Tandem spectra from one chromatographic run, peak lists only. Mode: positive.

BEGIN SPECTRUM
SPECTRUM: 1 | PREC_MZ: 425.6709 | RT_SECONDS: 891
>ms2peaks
226.1967 = 100%
407.3489 = 74%
147.0214 = 68%
384.3660 = 67%
408.1115 = 66%
339.2295 = 64%
244.2229 = 59%
407.1827 = 59%
390.7719 = 47%
337.1783 = 45%
317.2094 = 44%
175.0847 = 40%
281.1910 = 40%
353.0274 = 36%
355.1441 = 33%
365.1334 = 32%
379.1817 = 29%
369.3354 = 24%
275.8650 = 24%
311.3031 = 23%
203.0218 = 23%
334.6796 = 22%
327.1779 = 22%
199.9285 = 21%
406.3249 = 21%
187.0217 = 21%
318.6611 = 21%
220.2407 = 20%
316.2409 = 20%
408.6779 = 19%
283.0844 = 19%
389.2579 = 19%
377.6780 = 17%
384.9633 = 16%
214.1160 = 16%
151.1466 = 16%
END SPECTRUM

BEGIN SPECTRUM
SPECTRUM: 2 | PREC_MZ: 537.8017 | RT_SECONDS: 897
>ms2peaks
255.1194 = 100%
425.2834 = 13%
197.0792 = 13%
497.2197 = 13%
256.1433 = 12%
213.0864 = 9%
479.4199 = 7%
427.2745 = 7%
499.0242 = 3%
297.1693 = 3%
491.4562 = 3%
473.0764 = 2%
257.1713 = 2%
491.2261 = 2%
END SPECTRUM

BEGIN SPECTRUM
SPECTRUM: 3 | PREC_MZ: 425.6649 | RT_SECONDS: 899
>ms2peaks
407.1486 = 100%
367.2854 = 67%
365.2502 = 48%
408.0394 = 39%
244.1586 = 35%
379.0387 = 32%
407.3952 = 31%
380.3170 = 31%
385.2610 = 26%
406.3034 = 25%
228.1610 = 24%
384.4613 = 23%
382.2768 = 20%
369.0328 = 19%
186.0556 = 18%
381.0486 = 17%
275.7459 = 17%
217.2304 = 14%
325.0620 = 14%
406.7508 = 14%
285.7093 = 14%
381.2068 = 14%
241.1283 = 13%
312.2800 = 13%
240.1157 = 13%
370.2722 = 13%
229.0531 = 12%
412.3040 = 12%
301.0840 = 11%
326.1508 = 11%
408.6805 = 11%
296.3031 = 11%
211.1157 = 11%
330.7103 = 11%
181.1173 = 10%
393.0846 = 10%
END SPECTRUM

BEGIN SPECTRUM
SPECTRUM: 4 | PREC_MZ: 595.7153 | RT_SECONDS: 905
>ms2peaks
313.1723 = 100%
255.0978 = 23%
314.1719 = 16%
271.1321 = 16%
255.2895 = 5%
256.1338 = 4%
213.1154 = 4%
272.0926 = 4%
537.4453 = 2%
END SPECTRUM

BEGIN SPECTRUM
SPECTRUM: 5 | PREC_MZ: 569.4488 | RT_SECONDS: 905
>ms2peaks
313.1644 = 100%
255.0979 = 35%
271.1258 = 25%
314.1512 = 11%
256.1519 = 4%
311.2340 = 4%
213.0415 = 4%
535.3657 = 3%
272.1727 = 2%
END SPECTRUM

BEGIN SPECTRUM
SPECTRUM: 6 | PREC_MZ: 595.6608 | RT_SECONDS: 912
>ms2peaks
313.1873 = 100%
255.1246 = 23%
271.1313 = 15%
314.2103 = 10%
213.1069 = 4%
256.1389 = 4%
483.2948 = 3%
END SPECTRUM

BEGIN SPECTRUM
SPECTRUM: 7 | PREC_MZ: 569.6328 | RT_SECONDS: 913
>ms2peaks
313.1461 = 100%
535.3273 = 33%
371.2104 = 26%
255.1228 = 24%
271.1036 = 19%
425.3378 = 14%
314.1944 = 13%
553.4095 = 12%
551.3874 = 8%
311.3098 = 7%
427.2910 = 6%
327.1897 = 6%
550.3918 = 5%
213.0617 = 5%
505.4950 = 5%
429.3306 = 4%
443.3042 = 4%
525.3964 = 4%
253.1748 = 4%
219.2126 = 4%
283.1726 = 4%
337.0545 = 4%
239.0219 = 3%
552.7980 = 3%
559.4282 = 3%
317.1491 = 3%
489.2423 = 3%
506.5133 = 3%
511.3866 = 3%
524.3564 = 3%
523.3005 = 3%
272.1365 = 3%
549.9940 = 3%
177.1584 = 3%
539.3239 = 2%
522.1351 = 2%
END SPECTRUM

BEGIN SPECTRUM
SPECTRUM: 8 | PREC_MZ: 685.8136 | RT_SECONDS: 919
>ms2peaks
664.9287 = 100%
680.6484 = 64%
647.8674 = 45%
681.3356 = 36%
667.6484 = 32%
443.2720 = 30%
270.2405 = 27%
447.4300 = 27%
405.2719 = 25%
359.3969 = 24%
668.3822 = 18%
680.3344 = 18%
647.5532 = 17%
669.3338 = 17%
351.0529 = 16%
608.2719 = 14%
613.3970 = 13%
611.2723 = 10%
447.1158 = 10%
649.2421 = 8%
598.3663 = 7%
640.2094 = 7%
576.5200 = 7%
381.3643 = 7%
599.6139 = 6%
439.3017 = 5%
419.2092 = 4%
672.7358 = 3%
683.4280 = 3%
429.9671 = 3%
489.3301 = 2%
627.4866 = 2%
END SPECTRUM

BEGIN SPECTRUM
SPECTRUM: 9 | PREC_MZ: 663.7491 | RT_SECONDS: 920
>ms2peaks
607.3163 = 100%
551.2955 = 78%
552.2974 = 34%
495.2690 = 26%
608.2806 = 24%
496.2723 = 13%
553.2369 = 5%
497.2488 = 3%
551.7808 = 2%
609.2217 = 2%
END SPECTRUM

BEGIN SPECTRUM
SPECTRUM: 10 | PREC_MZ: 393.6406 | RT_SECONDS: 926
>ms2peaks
268.1800 = 100%
269.1517 = 40%
267.1615 = 25%
335.2746 = 11%
199.1122 = 10%
309.2110 = 9%
251.1487 = 8%
375.3065 = 7%
171.0583 = 5%
227.0955 = 5%
270.1475 = 5%
283.1814 = 5%
211.1377 = 4%
213.1550 = 4%
323.2542 = 4%
291.1907 = 4%
253.0990 = 4%
201.0982 = 4%
237.0637 = 3%
212.1489 = 3%
223.1185 = 3%
297.1444 = 3%
336.2918 = 3%
249.1324 = 3%
239.1429 = 2%
225.0709 = 2%
241.1506 = 2%
265.2019 = 2%
376.2763 = 2%
226.0971 = 2%
END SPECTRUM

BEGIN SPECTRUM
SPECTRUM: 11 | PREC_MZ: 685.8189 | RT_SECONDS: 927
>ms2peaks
515.3438 = 100%
627.5466 = 61%
649.1780 = 43%
391.1470 = 33%
415.2654 = 30%
433.3345 = 21%
601.1788 = 18%
459.0221 = 17%
641.3342 = 13%
611.4283 = 12%
655.8035 = 11%
310.0840 = 10%
605.3339 = 9%
589.3975 = 8%
547.4587 = 8%
423.1466 = 6%
496.1464 = 5%
565.2709 = 5%
638.1454 = 4%
648.4238 = 2%
END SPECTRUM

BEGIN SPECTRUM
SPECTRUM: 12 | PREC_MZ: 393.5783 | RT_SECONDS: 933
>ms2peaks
268.1451 = 100%
269.1597 = 43%
267.1667 = 25%
335.2667 = 14%
199.1190 = 10%
309.1728 = 8%
211.1567 = 7%
270.1915 = 6%
251.1466 = 5%
227.1507 = 5%
225.1724 = 5%
213.1533 = 5%
134.0936 = 4%
336.2225 = 4%
375.2946 = 4%
185.1226 = 4%
173.0710 = 4%
291.0901 = 4%
283.2450 = 3%
201.1982 = 3%
265.1453 = 3%
253.1182 = 3%
171.0724 = 3%
310.1616 = 2%
252.1991 = 2%
323.2170 = 2%
297.2836 = 2%
155.1200 = 2%
223.0559 = 2%
239.1509 = 2%
305.1474 = 2%
241.1092 = 2%
235.1810 = 2%
337.2654 = 2%
END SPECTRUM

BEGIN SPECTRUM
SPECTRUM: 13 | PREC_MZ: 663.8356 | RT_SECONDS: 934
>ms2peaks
607.3363 = 100%
551.3002 = 70%
552.2826 = 48%
608.2772 = 32%
495.2531 = 28%
496.2531 = 23%
553.2974 = 8%
549.2854 = 6%
497.1918 = 5%
449.2245 = 5%
337.1178 = 3%
550.8228 = 3%
609.1703 = 2%
336.1137 = 2%
END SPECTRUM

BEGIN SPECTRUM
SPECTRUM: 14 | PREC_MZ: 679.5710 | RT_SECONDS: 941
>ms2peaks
443.3277 = 100%
444.2977 = 21%
677.4482 = 11%
445.3231 = 5%
425.4069 = 3%
426.4329 = 3%
511.2259 = 3%
661.5228 = 3%
605.2968 = 2%
607.4780 = 2%
341.1343 = 2%
564.2683 = 2%
551.2888 = 2%
553.3434 = 2%
513.2143 = 2%
660.5173 = 2%
395.2305 = 2%
END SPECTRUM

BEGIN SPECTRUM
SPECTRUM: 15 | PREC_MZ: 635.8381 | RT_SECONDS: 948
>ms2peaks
577.4097 = 100%
399.2815 = 67%
355.1961 = 42%
519.3832 = 24%
400.3102 = 19%
578.3758 = 15%
297.1713 = 14%
295.1870 = 14%
535.3793 = 7%
520.3983 = 6%
313.1354 = 6%
578.5260 = 4%
237.1022 = 4%
356.1713 = 4%
599.3755 = 3%
401.3764 = 3%
298.1817 = 3%
579.4232 = 3%
439.1170 = 3%
END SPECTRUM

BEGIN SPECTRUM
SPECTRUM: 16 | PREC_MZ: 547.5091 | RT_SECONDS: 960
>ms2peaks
311.2172 = 100%
312.2348 = 12%
504.3062 = 11%
529.3115 = 7%
313.2996 = 5%
262.3118 = 4%
530.2292 = 4%
487.2678 = 4%
379.1931 = 3%
283.2297 = 3%
528.5393 = 3%
530.4043 = 3%
486.2981 = 2%
489.2076 = 2%
339.1923 = 2%
379.8627 = 2%
349.1980 = 2%
278.2466 = 2%
END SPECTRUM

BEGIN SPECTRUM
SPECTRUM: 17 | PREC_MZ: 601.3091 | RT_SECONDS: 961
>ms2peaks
599.4358 = 100%
349.1075 = 31%
561.2903 = 24%
583.0484 = 16%
415.2091 = 13%
265.1867 = 11%
563.2889 = 10%
527.4168 = 9%
281.1937 = 7%
377.0219 = 7%
507.2059 = 6%
582.4891 = 6%
564.3159 = 6%
371.1343 = 5%
319.1293 = 5%
555.3281 = 5%
315.2101 = 5%
301.0530 = 5%
577.4593 = 5%
542.6180 = 5%
373.0881 = 5%
581.2432 = 5%
590.5538 = 5%
173.1150 = 4%
449.4599 = 4%
517.2168 = 4%
512.9282 = 4%
564.5170 = 4%
329.0988 = 4%
558.2432 = 4%
439.2094 = 4%
545.4328 = 4%
531.2407 = 4%
492.4708 = 4%
253.1155 = 4%
335.1469 = 4%
END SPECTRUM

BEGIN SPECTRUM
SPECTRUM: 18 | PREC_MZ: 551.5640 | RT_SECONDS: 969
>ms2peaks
323.2727 = 100%
509.2547 = 91%
298.3497 = 76%
465.2874 = 56%
427.1996 = 52%
533.4128 = 42%
295.1345 = 40%
378.3015 = 38%
510.4563 = 35%
535.3928 = 34%
287.1396 = 34%
476.0263 = 32%
520.4690 = 32%
507.2955 = 31%
544.2726 = 30%
460.8309 = 28%
382.1589 = 27%
425.1678 = 24%
380.2982 = 24%
532.4115 = 22%
301.0844 = 21%
195.0709 = 21%
534.3353 = 21%
292.1156 = 21%
508.4556 = 21%
532.1942 = 20%
427.4900 = 20%
255.2385 = 20%
239.1790 = 19%
312.1634 = 19%
350.3969 = 19%
253.0906 = 18%
341.1212 = 17%
505.3635 = 17%
367.2748 = 17%
215.1781 = 17%
END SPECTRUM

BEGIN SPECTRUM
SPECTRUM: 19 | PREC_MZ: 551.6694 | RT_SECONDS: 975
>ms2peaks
509.3790 = 100%
295.1577 = 42%
253.1238 = 22%
510.3893 = 22%
323.3016 = 19%
465.2528 = 15%
425.1927 = 13%
533.1926 = 12%
237.1068 = 9%
534.4346 = 9%
195.0035 = 9%
254.0372 = 9%
296.2700 = 8%
532.2125 = 8%
507.3956 = 8%
255.0970 = 7%
305.2116 = 7%
533.3578 = 7%
506.1156 = 6%
365.1191 = 5%
240.9304 = 5%
549.2898 = 5%
363.2926 = 5%
532.7999 = 5%
505.4352 = 5%
466.1303 = 5%
256.0221 = 4%
419.1140 = 4%
436.0844 = 4%
287.0067 = 4%
312.3367 = 4%
517.2567 = 4%
535.2853 = 4%
525.2761 = 4%
523.2412 = 4%
494.3672 = 4%
END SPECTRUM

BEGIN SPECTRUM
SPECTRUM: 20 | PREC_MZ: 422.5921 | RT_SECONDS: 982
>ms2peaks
336.2438 = 100%
337.2687 = 34%
134.0861 = 34%
296.1965 = 13%
260.2192 = 11%
350.2474 = 11%
148.1110 = 11%
377.3273 = 9%
274.2104 = 9%
195.0718 = 7%
322.2255 = 5%
194.0629 = 5%
196.0913 = 5%
261.2010 = 5%
338.2441 = 5%
351.2083 = 4%
280.2123 = 4%
252.0234 = 3%
364.3012 = 3%
275.1981 = 3%
376.7251 = 3%
308.1490 = 3%
135.0107 = 3%
324.2795 = 3%
238.1380 = 3%
208.1098 = 2%
323.2953 = 2%
365.1417 = 2%
239.0655 = 2%
END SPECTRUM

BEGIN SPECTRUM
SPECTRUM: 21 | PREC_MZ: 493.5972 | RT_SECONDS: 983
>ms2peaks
381.2602 = 100%
382.2503 = 18%
269.1228 = 11%
471.8175 = 4%
383.1712 = 3%
447.4351 = 3%
448.2745 = 3%
270.2021 = 3%
449.2897 = 2%
END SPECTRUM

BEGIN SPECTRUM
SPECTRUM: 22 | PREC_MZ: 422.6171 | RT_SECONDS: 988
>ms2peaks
336.2385 = 100%
134.0955 = 69%
337.2501 = 49%
148.1302 = 19%
296.2563 = 15%
350.2724 = 14%
338.2823 = 11%
322.2407 = 9%
195.1389 = 9%
135.0975 = 9%
170.0445 = 7%
274.2293 = 6%
323.2284 = 5%
252.1445 = 5%
238.1008 = 4%
194.1030 = 4%
351.2993 = 4%
294.1066 = 4%
260.2242 = 4%
308.2158 = 3%
120.0492 = 3%
377.1060 = 3%
378.1870 = 3%
266.1145 = 3%
196.0830 = 3%
197.1571 = 2%
352.3366 = 2%
251.1668 = 2%
162.1326 = 2%
261.2255 = 2%
190.1797 = 2%
END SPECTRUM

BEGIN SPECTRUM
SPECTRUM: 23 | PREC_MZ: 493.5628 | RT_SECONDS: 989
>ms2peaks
381.2465 = 100%
382.2558 = 25%
269.1028 = 15%
449.3676 = 12%
472.3022 = 12%
447.3102 = 11%
471.3202 = 11%
475.4501 = 10%
472.7984 = 9%
476.2157 = 7%
330.1674 = 7%
323.7990 = 6%
471.8621 = 6%
407.3006 = 6%
474.3625 = 6%
264.2234 = 5%
394.2676 = 5%
239.1665 = 5%
491.5487 = 5%
265.2697 = 5%
408.1781 = 4%
413.3478 = 4%
298.3032 = 4%
380.3062 = 4%
429.2540 = 4%
451.2516 = 4%
473.3202 = 4%
476.4190 = 4%
220.1757 = 4%
243.0220 = 4%
489.5533 = 3%
379.3969 = 3%
453.1554 = 3%
470.9323 = 3%
405.6933 = 3%
436.4307 = 3%
END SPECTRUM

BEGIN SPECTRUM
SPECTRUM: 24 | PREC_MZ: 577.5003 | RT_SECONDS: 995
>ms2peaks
575.3213 = 100%
339.2712 = 17%
575.4547 = 16%
559.2195 = 9%
551.2036 = 8%
295.0767 = 8%
239.0733 = 7%
325.3386 = 7%
535.3141 = 6%
323.2217 = 6%
319.2280 = 5%
536.4474 = 5%
393.0949 = 5%
535.4954 = 5%
489.6509 = 4%
533.2750 = 4%
519.2711 = 4%
293.2100 = 4%
353.1160 = 4%
561.4813 = 4%
531.1705 = 4%
517.2548 = 4%
423.3343 = 4%
265.1641 = 4%
466.3365 = 4%
278.2720 = 3%
489.1779 = 3%
530.3129 = 3%
248.1145 = 3%
299.1791 = 3%
449.2695 = 3%
169.1465 = 3%
394.2644 = 3%
421.2416 = 3%
282.2709 = 3%
209.0220 = 3%
END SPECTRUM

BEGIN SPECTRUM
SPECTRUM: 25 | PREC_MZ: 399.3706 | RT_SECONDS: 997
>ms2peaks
217.0446 = 100%
353.2510 = 95%
358.2721 = 64%
213.0825 = 62%
397.2738 = 60%
311.6782 = 57%
298.2331 = 56%
355.1552 = 48%
335.2408 = 43%
344.0220 = 43%
380.1618 = 41%
327.1782 = 41%
314.2940 = 38%
157.0803 = 34%
271.1478 = 34%
228.2267 = 33%
337.1783 = 33%
385.7378 = 31%
164.1153 = 30%
338.2730 = 30%
269.0898 = 29%
298.8344 = 29%
287.1157 = 29%
376.2915 = 29%
381.1994 = 28%
362.0863 = 27%
231.0842 = 27%
240.2131 = 27%
212.1088 = 26%
229.1798 = 25%
380.3958 = 24%
352.1472 = 23%
203.1469 = 23%
379.3908 = 23%
313.1468 = 22%
296.3655 = 21%
END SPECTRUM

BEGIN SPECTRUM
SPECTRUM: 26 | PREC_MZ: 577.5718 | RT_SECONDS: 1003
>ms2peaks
559.3778 = 100%
558.4285 = 66%
357.2364 = 50%
339.2740 = 49%
393.1766 = 46%
340.2322 = 42%
531.2369 = 38%
266.1852 = 33%
265.2442 = 32%
437.1379 = 31%
405.1415 = 31%
520.4308 = 30%
551.3986 = 29%
394.2494 = 27%
530.8078 = 27%
335.2408 = 26%
356.0923 = 26%
535.4196 = 26%
532.1676 = 26%
536.2632 = 25%
311.1952 = 24%
394.0216 = 23%
561.4594 = 23%
460.3030 = 23%
206.9285 = 22%
507.3924 = 22%
412.0912 = 22%
319.2981 = 21%
338.2718 = 21%
449.3299 = 20%
469.4592 = 20%
395.3542 = 19%
166.9280 = 19%
214.0846 = 19%
218.8655 = 18%
517.4095 = 18%
END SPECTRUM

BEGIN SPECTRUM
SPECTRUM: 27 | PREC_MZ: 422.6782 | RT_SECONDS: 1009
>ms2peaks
336.2634 = 100%
337.2499 = 31%
134.0903 = 12%
350.2375 = 10%
148.1524 = 10%
322.2537 = 8%
351.2533 = 7%
338.2842 = 5%
162.1123 = 3%
364.2719 = 2%
296.1551 = 2%
323.2681 = 2%
END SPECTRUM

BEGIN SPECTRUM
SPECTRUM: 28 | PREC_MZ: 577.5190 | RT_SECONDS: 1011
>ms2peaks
575.3591 = 100%
339.2471 = 51%
357.2312 = 18%
340.2994 = 15%
297.2321 = 12%
393.1607 = 11%
535.2988 = 6%
405.2906 = 5%
559.3745 = 5%
437.1816 = 4%
548.3672 = 3%
315.2437 = 3%
311.0364 = 3%
394.1738 = 3%
265.2057 = 3%
502.3748 = 3%
338.9269 = 3%
239.0072 = 3%
319.1162 = 3%
313.2649 = 3%
263.0362 = 3%
377.2910 = 2%
531.3633 = 2%
540.1801 = 2%
533.4237 = 2%
443.2432 = 2%
END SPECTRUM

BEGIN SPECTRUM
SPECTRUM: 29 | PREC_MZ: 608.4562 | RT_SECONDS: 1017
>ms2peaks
606.3690 = 100%
591.2576 = 58%
354.9967 = 53%
551.3647 = 28%
269.0262 = 27%
603.2914 = 26%
284.9669 = 24%
481.3037 = 23%
578.3354 = 21%
383.7103 = 21%
550.1499 = 20%
573.3367 = 18%
591.9915 = 18%
605.3463 = 17%
524.2719 = 17%
553.1539 = 17%
589.4906 = 17%
579.3931 = 17%
519.2201 = 16%
363.3655 = 16%
590.4512 = 15%
604.3022 = 15%
552.5061 = 14%
379.1638 = 14%
568.4279 = 13%
353.1414 = 13%
592.5222 = 13%
528.3657 = 13%
516.4281 = 13%
438.2417 = 12%
227.2319 = 12%
462.0850 = 12%
433.0544 = 12%
464.2759 = 11%
525.0533 = 11%
562.6877 = 11%
END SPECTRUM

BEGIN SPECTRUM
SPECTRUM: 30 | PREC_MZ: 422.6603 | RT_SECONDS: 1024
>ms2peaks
336.2694 = 100%
337.2315 = 23%
148.1407 = 11%
351.2526 = 10%
350.3283 = 9%
195.0956 = 9%
322.2911 = 7%
134.0531 = 5%
377.1259 = 5%
323.3206 = 4%
364.2715 = 4%
338.2911 = 4%
324.1914 = 3%
378.1414 = 3%
162.1763 = 2%
296.2168 = 2%
149.1508 = 2%
END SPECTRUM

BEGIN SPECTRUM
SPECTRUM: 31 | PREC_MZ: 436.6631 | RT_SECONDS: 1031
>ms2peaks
350.2802 = 100%
134.0987 = 55%
336.2514 = 51%
337.2326 = 28%
351.2701 = 26%
148.1382 = 17%
364.2700 = 9%
365.1469 = 9%
195.0658 = 9%
391.1701 = 8%
310.1900 = 8%
322.3136 = 7%
338.2836 = 7%
352.2495 = 6%
339.2774 = 5%
239.0997 = 5%
323.2705 = 5%
135.0920 = 4%
418.2970 = 4%
296.2236 = 4%
392.1167 = 4%
162.0953 = 3%
366.2644 = 3%
194.7723 = 3%
407.7156 = 3%
211.0777 = 2%
392.2758 = 2%
379.2808 = 2%
381.2866 = 2%
420.7738 = 2%
335.1504 = 2%
419.3567 = 2%
179.9908 = 2%
393.6837 = 2%
406.4280 = 2%
120.0502 = 2%
END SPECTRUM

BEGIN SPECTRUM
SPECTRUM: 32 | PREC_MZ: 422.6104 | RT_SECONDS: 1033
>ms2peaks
336.2587 = 100%
195.1124 = 45%
377.2696 = 33%
337.2290 = 32%
134.0969 = 13%
350.2880 = 12%
148.0766 = 9%
296.2409 = 9%
239.0484 = 8%
322.1965 = 7%
351.3014 = 7%
405.2612 = 6%
378.1539 = 6%
323.3146 = 5%
308.1650 = 5%
196.1052 = 5%
328.6691 = 4%
338.2509 = 4%
329.1423 = 4%
329.7109 = 3%
378.3554 = 3%
343.0801 = 3%
359.2918 = 3%
162.0448 = 3%
133.1615 = 3%
228.2716 = 3%
407.1780 = 3%
328.2093 = 2%
375.2084 = 2%
376.2389 = 2%
403.0672 = 2%
146.8527 = 2%
382.0927 = 2%
401.3031 = 2%
361.1580 = 2%
398.1092 = 2%
END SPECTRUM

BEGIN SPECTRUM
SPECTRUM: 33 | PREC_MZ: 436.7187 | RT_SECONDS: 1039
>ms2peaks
350.2674 = 100%
336.2525 = 77%
134.1115 = 33%
351.2797 = 31%
337.2112 = 23%
195.1085 = 16%
364.2961 = 14%
148.1106 = 14%
365.2888 = 12%
391.2284 = 10%
389.1740 = 4%
296.2900 = 4%
323.2618 = 4%
338.1702 = 4%
373.1487 = 4%
352.2755 = 4%
239.1842 = 3%
339.1687 = 3%
210.0453 = 3%
308.1860 = 3%
378.2099 = 3%
419.0150 = 3%
322.1793 = 3%
390.8252 = 3%
322.3549 = 3%
225.0712 = 2%
338.4055 = 2%
392.2674 = 2%
329.1830 = 2%
367.2330 = 2%
310.1510 = 2%
390.1080 = 2%
310.3154 = 2%
377.3555 = 2%
END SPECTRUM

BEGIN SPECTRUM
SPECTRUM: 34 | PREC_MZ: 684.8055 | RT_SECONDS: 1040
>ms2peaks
429.0528 = 100%
430.0207 = 31%
355.0174 = 23%
431.0224 = 13%
358.9163 = 8%
268.9496 = 6%
355.9936 = 5%
428.5068 = 4%
393.8300 = 4%
374.9457 = 3%
324.8844 = 3%
295.0284 = 3%
375.3541 = 3%
356.9796 = 3%
393.0768 = 2%
360.9033 = 2%
284.9814 = 2%
359.6672 = 2%
374.3277 = 2%
END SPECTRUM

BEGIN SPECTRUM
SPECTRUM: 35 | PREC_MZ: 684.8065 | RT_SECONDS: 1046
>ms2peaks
429.0618 = 100%
430.0341 = 34%
355.0081 = 26%
430.9872 = 10%
268.9074 = 9%
358.9581 = 8%
356.0248 = 5%
640.2483 = 4%
360.9881 = 4%
359.9461 = 3%
360.4341 = 3%
325.0065 = 3%
374.9980 = 3%
284.9564 = 2%
444.8369 = 2%
295.0794 = 2%
END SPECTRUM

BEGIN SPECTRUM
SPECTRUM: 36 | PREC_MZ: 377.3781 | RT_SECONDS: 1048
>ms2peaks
293.1810 = 100%
251.1198 = 34%
307.2025 = 19%
253.1383 = 18%
283.2378 = 16%
294.1609 = 15%
195.1444 = 11%
213.1559 = 9%
183.0722 = 9%
297.1880 = 8%
279.1614 = 8%
269.2283 = 8%
254.1416 = 7%
252.1667 = 7%
321.1854 = 7%
185.0528 = 6%
237.1631 = 6%
311.2359 = 6%
199.1465 = 5%
209.0058 = 5%
211.1035 = 5%
197.0958 = 5%
298.3067 = 4%
157.0350 = 4%
265.1742 = 4%
291.0604 = 4%
335.2726 = 4%
225.1131 = 4%
227.1701 = 4%
249.1131 = 4%
270.2560 = 4%
223.0899 = 3%
281.1801 = 3%
171.1304 = 3%
308.8683 = 3%
151.0841 = 3%
END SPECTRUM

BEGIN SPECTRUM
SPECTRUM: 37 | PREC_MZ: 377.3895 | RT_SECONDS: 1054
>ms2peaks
293.1811 = 100%
251.1102 = 57%
307.1967 = 45%
253.1180 = 31%
269.1786 = 22%
237.2104 = 20%
249.1367 = 18%
283.1489 = 18%
225.1320 = 17%
223.0457 = 17%
297.2689 = 16%
213.1502 = 16%
211.1485 = 15%
199.1482 = 12%
196.9878 = 11%
157.0703 = 11%
308.8250 = 11%
359.0734 = 11%
195.0747 = 11%
236.0997 = 10%
185.0902 = 10%
335.2512 = 9%
183.0490 = 9%
215.8968 = 9%
252.0263 = 9%
312.6805 = 9%
227.0432 = 8%
334.1157 = 8%
177.0531 = 8%
169.1013 = 7%
205.9908 = 7%
317.1476 = 7%
155.0305 = 7%
333.3052 = 7%
264.2102 = 7%
END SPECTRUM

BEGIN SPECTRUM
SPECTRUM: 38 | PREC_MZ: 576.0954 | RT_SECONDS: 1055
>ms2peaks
339.2563 = 100%
340.2109 = 20%
355.3122 = 17%
265.2585 = 10%
461.2721 = 9%
319.1803 = 9%
356.3941 = 8%
533.2487 = 7%
405.0441 = 7%
555.6851 = 7%
393.0921 = 6%
529.1804 = 6%
460.3348 = 6%
357.2916 = 5%
559.3770 = 5%
394.2045 = 5%
557.1841 = 5%
574.4556 = 4%
247.1383 = 4%
279.0239 = 4%
321.2263 = 4%
253.2717 = 4%
530.9951 = 4%
498.4905 = 4%
557.7113 = 4%
571.1642 = 4%
240.7799 = 4%
201.1155 = 4%
558.2598 = 4%
486.5842 = 4%
313.2521 = 4%
305.0849 = 4%
295.0531 = 3%
535.1841 = 3%
551.9655 = 3%
428.9281 = 3%
END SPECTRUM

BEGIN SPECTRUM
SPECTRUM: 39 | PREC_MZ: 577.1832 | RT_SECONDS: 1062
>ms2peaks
575.3646 = 100%
339.2675 = 45%
461.2057 = 34%
355.2917 = 26%
265.2404 = 19%
326.0543 = 14%
340.2739 = 11%
319.0549 = 10%
326.2706 = 10%
356.3047 = 10%
393.1701 = 9%
183.1212 = 9%
533.2954 = 9%
195.0659 = 8%
560.6115 = 8%
191.0724 = 8%
238.9368 = 8%
555.6411 = 8%
251.0907 = 7%
531.3246 = 7%
559.1242 = 7%
534.2101 = 7%
558.2332 = 7%
462.2671 = 7%
252.0589 = 6%
556.7385 = 6%
321.2124 = 6%
552.0843 = 6%
535.2022 = 6%
553.2804 = 6%
523.4948 = 6%
534.7263 = 6%
559.6958 = 6%
439.2338 = 5%
521.2405 = 5%
552.9303 = 5%
END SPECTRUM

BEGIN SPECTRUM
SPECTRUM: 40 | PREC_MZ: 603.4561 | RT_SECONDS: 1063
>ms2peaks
265.1627 = 100%
266.1551 = 33%
519.2032 = 29%
582.5892 = 29%
527.4467 = 26%
575.5844 = 25%
552.1146 = 24%
594.9907 = 24%
583.4676 = 21%
559.3435 = 21%
247.1985 = 21%
599.3030 = 20%
529.4800 = 20%
561.2841 = 19%
396.2406 = 19%
317.2765 = 18%
577.3231 = 18%
557.5223 = 18%
560.5908 = 17%
516.0842 = 17%
455.2127 = 17%
579.8071 = 16%
579.4899 = 16%
584.8052 = 15%
356.3343 = 15%
417.3306 = 15%
293.2426 = 15%
601.4110 = 15%
581.9381 = 14%
532.6144 = 14%
391.3969 = 14%
581.5143 = 14%
509.4024 = 14%
283.1516 = 14%
404.9906 = 14%
545.4075 = 14%
END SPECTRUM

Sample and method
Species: Fungi
MS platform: amaZon X
Preparation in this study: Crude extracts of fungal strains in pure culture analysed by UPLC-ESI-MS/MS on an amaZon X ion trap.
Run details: material: crude extract of pure fungal culture; setting: root endosphere isolate; method: UPLC-ESI-MS/MS, amaZon X
Dataset: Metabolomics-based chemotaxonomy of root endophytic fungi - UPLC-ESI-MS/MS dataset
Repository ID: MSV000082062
